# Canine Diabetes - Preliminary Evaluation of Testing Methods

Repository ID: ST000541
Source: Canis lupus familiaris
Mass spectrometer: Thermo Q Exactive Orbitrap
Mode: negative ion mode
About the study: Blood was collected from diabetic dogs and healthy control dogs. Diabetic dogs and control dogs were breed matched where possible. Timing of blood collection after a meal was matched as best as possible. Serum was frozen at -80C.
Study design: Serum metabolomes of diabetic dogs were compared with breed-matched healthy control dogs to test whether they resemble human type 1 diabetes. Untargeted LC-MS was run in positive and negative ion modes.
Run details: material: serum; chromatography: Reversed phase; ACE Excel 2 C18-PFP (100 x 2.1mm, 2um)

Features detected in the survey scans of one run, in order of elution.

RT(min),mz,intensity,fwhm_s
11.42,832.333,7.6e4,1
11.43,310.129,2.4e5,2
11.43,362.100,2.4e5,3
11.43,389.996,2.1e5,2
11.43,877.358,8.1e4,1
11.44,157.052,7.2e4,1
11.44,315.181,2.6e5,2
11.45,142.066,3.7e5,2
11.45,186.056,3.1e5,2
11.45,92.007,2.4e5,3
11.45,399.122,1.9e5,2
11.45,401.111,1.3e5,2
11.45,449.065,1.2e5,2
11.46,361.094,5.4e5,2
11.46,339.112,4.7e5,2
11.46,433.093,3.8e5,2
11.46,349.140,3.0e5,2
11.46,251.129,1.1e5,4
11.46,388.113,1.1e5,2
11.46,439.110,3.4e5,2
11.46,363.090,1.6e5,2
11.46,501.081,8.6e4,2
11.46,155.108,7.3e4,2
11.47,213.015,1.4e5,31
11.47,196.025,9.0e4,64
11.47,148.052,7.8e4,26
11.50,178.949,7.4e4,68
11.51,243.160,3.6e5,2
11.51,248.980,1.3e5,3
11.51,164.957,7.4e4,81
11.52,387.286,8.1e4,3
11.52,88.988,2.0e5,21
11.54,92.025,3.1e5,95
11.55,331.249,8.4e4,2
11.56,166.924,1.1e5,62
11.56,310.931,8.8e4,60
11.56,513.245,7.3e4,2
11.57,201.150,7.6e4,4
11.57,242.943,3.8e5,67
11.61,146.939,4.9e5,212
11.61,104.954,2.0e5,99
11.61,180.900,1.3e5,90
11.63,180.103,5.9e5,2
11.64,207.103,7.4e4,2
11.64,251.092,7.4e4,2
11.66,253.144,1.6e5,2
11.66,397.220,3.2e5,4
11.66,365.210,1.3e5,4
11.66,255.160,1.3e5,3
11.66,225.077,1.2e5,5
11.69,91.030,7.8e4,101
11.70,331.250,1.1e5,2
11.70,584.357,1.2e5,4
11.73,223.061,7.6e4,3
11.73,214.087,8.2e4,2
11.75,445.296,1.2e5,2
11.76,335.186,1.0e5,3
11.77,311.186,2.0e5,2
11.78,193.087,8.7e4,2
11.80,258.916,8.9e4,92
11.80,180.973,3.5e5,99
11.81,325.202,1.1e5,2
11.82,121.052,7.6e4,23
11.84,187.134,9.0e4,12
11.84,197.963,1.1e5,62
11.86,102.957,5.2e5,98
11.86,311.223,2.1e5,2
11.86,241.144,7.3e4,9
11.86,207.139,1.7e5,2
11.87,201.991,1.6e5,4
11.88,170.944,7.7e4,85
11.89,331.249,1.3e5,2
11.90,119.947,1.5e5,64
11.90,307.155,1.2e5,2
11.91,239.165,1.4e5,2
11.92,317.176,8.7e4,11
11.92,98.024,7.5e4,11
11.93,117.019,7.2e4,4
11.95,257.176,1.9e5,2
11.96,314.161,2.0e5,2
11.96,240.088,1.2e5,2
12.01,309.171,4.2e5,2
12.04,129.976,2.4e5,64
12.06,214.087,1.7e5,2
12.08,265.144,7.4e4,2
12.10,236.142,8.5e4,2
12.10,177.092,8.2e4,3
12.12,361.163,4.0e5,2
12.12,329.152,1.6e5,2
12.12,236.105,1.4e5,2
12.12,221.154,1.2e5,2
12.12,395.244,9.7e4,2
12.12,273.207,7.8e4,2
12.17,239.165,1.2e5,2
12.17,197.022,9.7e4,59
12.17,215.033,9.3e4,63
12.17,377.158,8.5e4,2
12.19,207.139,3.0e5,3
12.20,243.196,8.8e4,2
12.21,307.191,1.3e5,2
12.22,248.960,1.8e5,99
12.25,136.895,1.1e5,73
12.26,313.238,1.3e5,2
12.26,435.296,7.6e4,2
12.28,287.223,8.0e4,2
12.32,113.024,8.5e4,197
12.32,343.212,7.6e4,2
12.33,435.296,3.3e5,2
12.33,425.268,1.1e5,2
12.39,512.299,7.4e4,3
12.41,239.129,7.4e4,3
12.42,309.171,2.6e5,5
12.42,378.241,2.4e5,2
12.42,277.181,1.0e5,2
12.43,313.238,1.3e5,2
12.44,146.966,1.5e5,63
12.48,271.191,1.0e5,2
12.49,498.263,1.1e5,2
12.51,309.171,4.2e5,3
12.52,283.191,7.9e4,2
12.53,785.474,2.2e5,2
12.54,437.240,1.4e5,3
12.55,488.238,1.1e5,5
12.55,586.315,3.6e5,3
12.56,512.299,4.7e5,3
12.57,191.108,5.8e5,3
12.60,307.116,1.2e5,2
12.60,195.139,7.2e4,2
12.61,435.250,7.4e4,2
12.62,498.263,1.0e5,2
12.62,101.024,1.3e5,274
12.62,112.999,1.6e5,24
12.64,538.315,1.6e5,3
12.64,300.067,9.5e4,3
12.66,562.315,2.2e5,3
12.67,90.933,9.0e4,86
12.68,586.315,7.0e5,3
12.70,315.254,4.0e5,2
12.72,412.966,5.0e5,7
12.72,368.976,2.4e5,7
12.73,239.129,1.3e5,3
12.76,361.163,6.3e5,2
12.76,393.101,1.7e5,2
12.76,351.134,8.4e4,2
12.76,429.151,7.8e4,2
12.77,329.152,1.3e5,2
12.78,383.242,7.4e4,2
12.79,313.078,3.9e5,3
12.80,606.302,9.2e4,3
12.83,347.184,4.0e5,2
12.89,476.278,6.0e5,2
12.89,249.149,7.9e4,2
12.91,568.265,1.3e5,2
12.91,279.196,1.9e5,2
12.93,544.267,2.0e5,5
12.93,524.278,6.3e5,2
12.93,249.113,1.6e5,2
12.94,263.165,1.2e5,3
12.95,285.207,2.4e5,2
12.95,383.241,3.2e5,2
12.95,351.231,1.6e5,2
12.97,632.318,3.1e5,3
12.97,636.261,1.4e5,3
12.98,554.302,2.6e5,3
12.99,295.155,2.8e5,2
12.99,112.999,1.5e5,15
12.99,309.207,1.2e5,2
12.99,660.261,1.6e5,3
13.00,656.318,3.6e5,3
13.00,578.302,2.5e5,3
13.00,165.894,2.2e5,70
13.00,93.007,1.0e5,269
13.00,164.897,7.3e4,45
13.00,612.330,6.5e5,3
13.03,276.986,9.6e4,2
13.04,159.939,7.8e4,24
13.04,118.924,1.0e5,37
13.04,524.278,5.7e5,2
13.04,544.266,1.8e5,3
13.04,576.203,7.7e4,2
13.05,526.315,3.2e5,3
13.05,146.966,1.1e5,5
13.05,568.265,1.1e5,3
13.08,174.887,8.8e4,8
13.10,163.897,6.2e5,72
13.10,99.925,2.3e5,42
13.10,313.238,8.3e4,2
13.10,265.148,5.0e5,9
13.10,119.907,4.5e5,72
13.10,121.905,1.5e5,67
13.11,578.302,3.3e5,3
13.11,660.261,2.6e5,3
13.12,528.303,1.1e5,3
13.12,622.289,7.3e4,4
13.12,656.318,4.2e5,4
13.12,174.926,1.3e5,15
13.13,554.302,5.8e5,3
13.13,636.261,4.5e5,3
13.13,147.927,1.1e5,15
13.13,526.293,4.1e5,2
